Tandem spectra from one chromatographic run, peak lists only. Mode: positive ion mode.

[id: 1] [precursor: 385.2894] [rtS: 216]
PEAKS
93.071   100
67.056   67
81.074   67
91.061   67
214.963   67
223.158   67
286.990   67
55.056   33
57.018   33
74.907   33
77.031   33
79.046   33
82.891   33
95.097   33
99.111   33
109.103   33
117.074   33
119.103   33
129.054   33
130.995   33
133.098   33
145.105   33
147.118   33
159.118   33
188.104   33
198.974   33
234.945   33
240.296   33
240.985   33
245.135   33
246.104   33
294.983   33
295.210   33
310.368   33
322.997   33
340.372   33
$$$$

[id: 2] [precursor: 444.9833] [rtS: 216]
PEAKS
137.048   100
355.015   80
160.084   40
136.065   20
203.151   20
205.114   20
225.955   20
232.929   20
264.885   20
294.939   20
301.119   20
312.931   20
317.217   20
325.949   20
326.937   20
341.039   20
357.949   20
373.021   20
376.051   20
384.955   20
389.790   20
401.229   20
401.883   20
402.195   20
402.979   20
414.443   20
417.042   20
432.833   20
293.943   17
296.360   17
296.948   17
328.239   17
333.102   17
336.015   17
337.368   17
339.022   17
$$$$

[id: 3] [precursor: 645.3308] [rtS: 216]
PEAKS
385.291   100
311.248   21
363.290   21
45.012   10
86.033   10
105.073   10
129.934   10
133.089   10
139.134   10
159.118   10
163.114   10
201.793   10
235.206   10
261.045   10
283.038   10
293.240   10
305.824   10
368.346   10
383.690   10
386.266   10
402.861   10
403.307   10
494.959   10
520.016   10
524.934   10
569.477   10
636.093   10
437.894   9
438.733   9
445.150   9
445.286   9
448.150   9
450.277   9
451.019   9
451.763   9
453.907   9
$$$$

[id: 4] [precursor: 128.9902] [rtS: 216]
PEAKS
56.967   100
84.085   93
56.052   75
82.054   75
41.041   19
42.036   19
44.054   19
68.047   19
69.059   19
70.071   19
81.049   19
83.069   19
111.061   19
48.958   16
50.998   16
52.019   16
55.057   16
58.069   16
62.018   16
66.039   16
67.045   16
69.901   16
73.097   16
75.906   16
77.069   16
80.909   16
85.029   16
86.071   16
87.075   16
87.910   16
90.996   16
92.961   16
95.069   16
96.008   16
103.934   16
105.134   16
$$$$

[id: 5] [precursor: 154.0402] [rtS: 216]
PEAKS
82.016   100
137.057   50
56.038   25
81.037   25
84.079   25
95.019   25
108.062   25
109.078   25
112.044   25
123.003   25
40.989   21
42.039   21
45.000   21
49.911   21
50.016   21
51.010   21
53.037   21
55.021   21
56.967   21
60.054   21
63.976   21
67.004   21
67.959   21
97.065   21
103.115   21
106.143   21
110.077   21
111.045   21
111.905   21
113.892   21
114.956   21
115.144   21
119.126   21
121.888   21
124.904   21
126.124   21
$$$$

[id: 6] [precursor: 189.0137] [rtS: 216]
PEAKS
98.977   100
56.966   35
54.989   15
71.953   15
106.967   15
84.086   10
100.995   10
155.064   10
41.038   5
45.057   5
72.086   5
83.050   5
85.079   5
92.053   5
98.104   5
144.059   5
145.076   5
46.975   4
124.982   4
125.897   4
126.067   4
128.057   4
128.987   4
131.175   4
133.081   4
134.084   4
136.086   4
137.050   4
138.967   4
140.174   4
141.106   4
145.993   4
147.864   4
148.907   4
159.990   4
162.073   4
$$$$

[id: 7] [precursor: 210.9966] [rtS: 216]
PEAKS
56.966   100
100.994   76
128.989   29
$$$$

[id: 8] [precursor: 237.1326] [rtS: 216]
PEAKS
120.084   100
44.051   44
125.072   23
56.967   16
100.995   9
166.089   9
108.043   7
128.989   7
80.051   6
57.073   4
93.071   4
107.052   4
110.978   4
137.027   4
158.088   4
211.097   4
$$$$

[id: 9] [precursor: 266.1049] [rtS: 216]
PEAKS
136.066   100
148.066   29
137.070   24
82.031   13
179.081   11
178.078   8
177.070   6
112.042   4
45.035   4
83.036   4
84.048   4
121.053   4
218.098   4
113.044   3
149.071   3
150.065   3
248.110   3
$$$$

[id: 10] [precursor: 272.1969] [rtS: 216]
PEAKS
85.030   100
83.088   9
213.119   8
153.075   7
272.194   6
111.085   6
152.072   4
60.081   4
136.066   4
$$$$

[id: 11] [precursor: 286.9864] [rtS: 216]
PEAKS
152.063   100
136.066   91
198.968   90
85.030   77
154.938   66
214.965   39
60.081   26
83.084   26
151.068   26
153.080   26
213.115   26
46.067   13
46.996   13
62.980   13
68.019   13
86.076   13
110.974   13
122.099   13
123.067   13
128.992   13
134.062   13
135.070   13
139.048   13
147.033   13
150.075   13
156.974   13
164.098   13
173.891   13
175.092   13
181.879   13
186.105   13
188.783   13
196.959   13
197.966   13
204.115   13
216.958   13
$$$$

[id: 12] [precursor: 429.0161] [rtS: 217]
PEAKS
347.018   100
256.969   53
369.001   53
278.953   42
338.976   42
266.949   32
184.947   21
250.965   21
274.988   21
321.058   21
365.019   21
72.887   11
89.115   11
114.109   11
147.065   11
153.998   11
156.188   11
182.103   11
198.970   11
202.896   11
211.003   11
226.947   11
232.974   11
236.935   11
238.954   11
243.200   11
250.026   11
254.835   11
264.972   11
267.742   11
295.287   11
296.975   11
324.965   11
336.084   11
341.026   11
345.891   11
$$$$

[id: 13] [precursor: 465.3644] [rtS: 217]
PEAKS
184.078   100
347.008   15
86.101   6
264.277   6
266.963   6
268.967   6
278.960   6
304.319   6
374.989   6
447.338   6
$$$$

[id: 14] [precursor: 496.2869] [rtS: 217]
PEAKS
311.272   100
184.080   5
81.076   3
83.088   3
95.084   3
149.138   3
237.232   3
283.191   3
324.274   3
$$$$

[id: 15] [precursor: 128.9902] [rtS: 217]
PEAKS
56.966   100
83.065   58
56.050   43
84.088   43
67.058   29
82.060   29
42.033   14
44.052   14
54.035   14
68.054   14
70.066   14
71.053   14
81.050   14
111.035   14
119.042   14
121.981   14
40.933   12
45.903   12
47.013   12
50.905   12
51.058   12
58.952   12
60.057   12
60.983   12
61.986   12
62.939   12
69.886   12
71.955   12
73.057   12
74.906   12
86.061   12
94.068   12
94.972   12
96.897   12
98.005   12
98.134   12
$$$$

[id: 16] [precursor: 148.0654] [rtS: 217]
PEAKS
58.997   100
102.020   66
44.050   50
60.990   50
84.084   33
86.993   33
92.056   33
120.044   33
55.015   17
62.978   17
70.015   17
85.012   17
119.063   17
132.112   17
41.040   14
41.919   14
42.035   14
44.982   14
53.063   14
55.899   14
56.966   14
57.081   14
58.019   14
59.988   14
61.897   14
64.993   14
94.863   14
95.054   14
97.122   14
103.045   14
103.862   14
106.966   14
107.069   14
109.137   14
109.854   14
113.005   14
$$$$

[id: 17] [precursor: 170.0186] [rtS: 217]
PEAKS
56.966   100
100.995   9
83.063   4
$$$$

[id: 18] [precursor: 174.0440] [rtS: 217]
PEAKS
56.966   100
60.958   100
146.832   50
170.111   50
43.041   25
70.070   25
84.001   25
86.098   25
96.045   25
100.991   25
105.073   25
107.015   25
117.026   25
130.070   25
133.041   25
146.056   25
157.076   25
159.812   25
110.946   21
112.008   21
113.910   21
114.908   21
115.956   21
118.067   21
118.968   21
119.103   21
120.051   21
120.881   21
122.032   21
123.060   21
123.863   21
124.143   21
133.866   21
135.150   21
139.030   21
140.033   21
$$$$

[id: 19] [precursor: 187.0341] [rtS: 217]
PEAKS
56.965   100
81.044   16
88.019   16
100.995   16
110.978   16
43.020   8
46.069   8
58.064   8
60.961   8
91.890   8
104.039   8
110.089   8
132.094   8
141.066   8
156.873   8
159.076   8
170.070   8
127.033   7
128.046   7
130.134   7
133.068   7
136.129   7
137.073   7
137.841   7
139.058   7
141.930   7
143.072   7
144.086   7
144.187   7
146.900   7
148.033   7
148.929   7
152.967   7
158.175   7
163.907   7
164.934   7
$$$$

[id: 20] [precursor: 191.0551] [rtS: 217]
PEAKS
88.023   100
58.998   8
76.025   6
44.050   5
61.012   4
$$$$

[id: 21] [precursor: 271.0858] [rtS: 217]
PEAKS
152.075   100
128.990   31
134.064   23
176.098   23
219.081   21
100.994   19
150.063   16
149.076   10
175.094   9
220.091   9
56.966   7
163.091   6
227.093   6
207.077   5
237.098   4
$$$$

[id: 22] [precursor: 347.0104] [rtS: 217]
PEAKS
256.974   100
184.947   88
238.962   34
152.077   15
128.989   12
176.103   12
220.962   12
100.992   9
149.078   9
202.962   9
210.964   9
219.086   9
274.991   9
56.968   6
112.926   6
134.067   6
150.065   6
156.951   6
175.086   6
198.948   6
214.959   6
220.091   6
227.091   6
237.091   6
$$$$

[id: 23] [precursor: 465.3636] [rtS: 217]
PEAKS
184.078   100
256.980   14
86.097   11
347.034   7
447.365   7
59.056   4
99.877   4
104.113   4
117.055   4
126.028   4
130.060   4
132.945   4
184.955   4
199.799   4
220.955   4
229.122   4
238.969   4
264.283   4
274.981   4
276.940   4
280.944   4
421.119   4
428.182   4
327.216   3
327.720   3
332.392   3
333.387   3
335.276   3
336.290   3
337.340   3
338.968   3
342.044   3
342.785   3
342.900   3
344.022   3
344.833   3
$$$$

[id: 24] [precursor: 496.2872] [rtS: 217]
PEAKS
311.270   100
324.261   5
$$$$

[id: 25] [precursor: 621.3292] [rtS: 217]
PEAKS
361.286   100
311.260   38
283.028   16
189.170   11
203.185   11
227.184   11
269.244   11
271.337   11
362.302   11
74.893   5
78.041   5
81.075   5
85.070   5
91.053   5
93.070   5
95.087   5
121.068   5
146.041   5
153.970   5
155.022   5
171.115   5
175.151   5
184.075   5
191.189   5
222.106   5
237.199   5
261.045   5
265.200   5
287.255   5
317.064   5
324.264   5
335.072   5
341.813   5
351.963   5
360.170   5
395.429   5
$$$$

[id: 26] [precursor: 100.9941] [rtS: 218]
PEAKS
56.969   100
59.064   50
60.045   50
71.067   50
83.066   50
40.916   43
42.035   43
43.019   43
47.063   43
49.984   43
51.008   43
56.056   43
58.037   43
61.061   43
61.954   43
65.996   43
66.992   43
68.040   43
72.008   43
73.105   43
73.949   43
75.007   43
79.047   43
85.052   43
86.949   43
93.010   43
95.080   43
96.041   43
98.001   43
98.973   43
$$$$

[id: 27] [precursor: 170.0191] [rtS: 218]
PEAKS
56.966   100
100.995   7
124.091   6
66.988   3
70.066   3
$$$$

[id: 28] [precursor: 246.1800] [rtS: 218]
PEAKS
85.031   100
$$$$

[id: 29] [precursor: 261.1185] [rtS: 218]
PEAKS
85.031   100
$$$$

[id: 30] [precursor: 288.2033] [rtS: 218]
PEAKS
86.096   100
128.990   33
100.995   28
120.082   22
175.112   17
56.967   11
69.073   11
70.073   11
72.085   11
115.010   11
116.075   11
136.066   11
156.972   11
44.051   6
46.050   6
49.011   6
83.084   6
88.063   6
98.980   6
109.109   6
118.096   6
129.097   6
143.116   6
145.056   6
147.968   6
155.102   6
157.100   6
187.028   6
217.141   6
263.076   6
270.988   6
197.125   5
197.950   5
219.025   5
220.129   5
220.899   5
$$$$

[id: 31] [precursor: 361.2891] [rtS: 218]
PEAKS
81.073   100
93.073   77
67.058   62
69.070   62
119.086   62
79.056   46
95.089   46
105.072   46
129.061   46
210.989   46
55.057   31
83.088   31
91.061   31
107.088   31
121.099   31
161.139   31
198.986   31
203.185   31
211.984   31
302.022   31
43.058   16
57.036   16
86.102   16
100.992   16
116.052   16
117.077   16
123.081   16
133.102   16
135.083   16
143.086   16
147.118   16
150.972   16
157.102   16
159.101   16
163.161   16
182.989   16
$$$$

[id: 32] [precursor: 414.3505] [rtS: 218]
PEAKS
84.085   100
204.145   70
147.116   67
129.105   36
130.096   36
294.291   36
210.999   24
211.215   24
268.239   24
279.098   24
324.006   24
48.015   12
48.986   12
75.055   12
82.934   12
93.054   12
110.070   12
119.089   12
123.084   12
161.900   12
169.100   12
186.136   12
213.265   12
229.144   12
246.768   12
257.970   12
259.967   12
287.176   12
340.886   12
349.124   12
354.983   12
357.333   12
360.162   12
396.276   12
304.008   10
304.219   10
$$$$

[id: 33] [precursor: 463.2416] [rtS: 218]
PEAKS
86.100   100
287.157   23
157.136   15
184.082   15
217.145   15
294.283   15
341.026   15
342.036   15
380.698   15
414.355   15
59.062   8
70.069   8
73.050   8
120.986   8
137.877   8
143.896   8
146.061   8
147.067   8
177.097   8
185.129   8
207.130   8
240.786   8
245.139   8
282.967   8
300.953   8
319.011   8
346.992   8
391.015   8
392.709   8
430.075   8
435.132   8
439.717   8
336.355   7
336.919   7
337.353   7
337.872   7
$$$$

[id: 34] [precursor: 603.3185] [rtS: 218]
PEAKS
155.011   100
189.166   100
287.262   100
317.071   100
361.302   100
122.917   50
131.091   50
133.101   50
158.062   50
171.115   50
203.187   50
208.155   50
269.239   50
283.073   50
299.764   50
301.033   50
301.355   50
353.113   50
366.215   50
406.865   50
418.027   50
430.107   50
436.822   50
441.236   50
450.975   50
482.995   50
540.997   50
542.953   50
431.031   43
433.512   43
433.807   43
435.269   43
438.298   43
438.810   43
439.010   43
441.112   43
$$$$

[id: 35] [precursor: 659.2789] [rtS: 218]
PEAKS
479.203   100
659.279   91
298.998   21
150.999   10
253.807   10
287.248   10
361.438   10
435.847   10
441.221   10
515.220   10
533.579   10
598.959   10
614.108   10
616.929   10
630.237   10
657.213   10
405.947   9
406.063   9
406.380   9
408.499   9
409.656   9
461.170   9
467.511   9
469.574   9
470.156   9
470.835   9
472.704   9
473.801   9
475.121   9
479.028   9
481.421   9
483.999   9
485.410   9
485.587   9
487.667   9
488.192   9
$$$$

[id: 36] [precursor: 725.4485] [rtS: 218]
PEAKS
725.446   100
184.084   49
647.468   29
659.290   19
681.471   19
90.913   10
101.114   10
116.057   10
314.776   10
414.812   10
421.355   10
479.207   10
482.732   10
485.550   10
537.322   10
588.382   10
638.253   10
638.409   10
646.417   10
647.997   10
659.427   10
666.048   10
524.889   8
525.620   8
528.912   8
530.014   8
530.810   8
531.766   8
531.909   8
533.005   8
537.440   8
540.549   8
541.075   8
542.092   8
544.166   8
544.333   8
$$$$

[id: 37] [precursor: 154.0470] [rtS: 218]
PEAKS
118.067   100
119.075   100
91.058   50
102.047   23
117.063   8
154.045   8
65.042   5
104.051   5
137.048   5
$$$$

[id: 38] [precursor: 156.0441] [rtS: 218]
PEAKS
110.071   100
118.072   88
119.077   86
83.061   76
91.058   63
93.048   29
41.038   12
56.051   12
56.964   12
65.040   12
68.049   12
72.085   12
81.049   12
82.054   12
85.076   12
95.064   12
102.050   12
117.063   12
129.048   12
156.045   12
44.055   6
47.008   6
70.065   6
72.940   6
84.085   6
92.061   6
97.080   6
104.057   6
111.058   6
114.065   6
138.055   6
42.010   5
43.053   5
115.010   5
121.081   5
126.936   5
$$$$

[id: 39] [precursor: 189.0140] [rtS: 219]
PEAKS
98.976   100
56.965   41
54.986   10
84.085   10
118.064   10
119.075   10
86.006   7
100.995   7
145.081   7
155.065   7
69.031   3
71.931   3
93.051   3
98.098   3
100.054   3
106.970   3
110.078   3
125.075   3
128.990   3
144.069   3
172.063   3
181.977   3
$$$$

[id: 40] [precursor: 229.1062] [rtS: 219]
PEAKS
183.096   100
229.109   8
115.963   6
56.968   4
98.974   4
100.996   4
138.954   4
146.919   4
151.079   4
167.078   4
188.071   4
$$$$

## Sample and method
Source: Homo sapiens
MS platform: ABI Sciex 6600 TripleTOF
Preparation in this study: Cells extracted with acetonitrile:methanol:water 2:2:1 with labeled internal standards, homogenized, sonicated, dried, reconstituted in 50% acetonitrile; HILIC (BEH Amide) UPLC with TripleTOF 6600 IDA, positive mode.
Strain: MCF-7
Genotype: YEATS4 knockdown
Material: breast cancer cells
Run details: sample source: MCF-7 cell; chromatography: Reversed phase; ACQUITY UPLC BEH Amide (100 x 2.1mm,1.7um)
Project: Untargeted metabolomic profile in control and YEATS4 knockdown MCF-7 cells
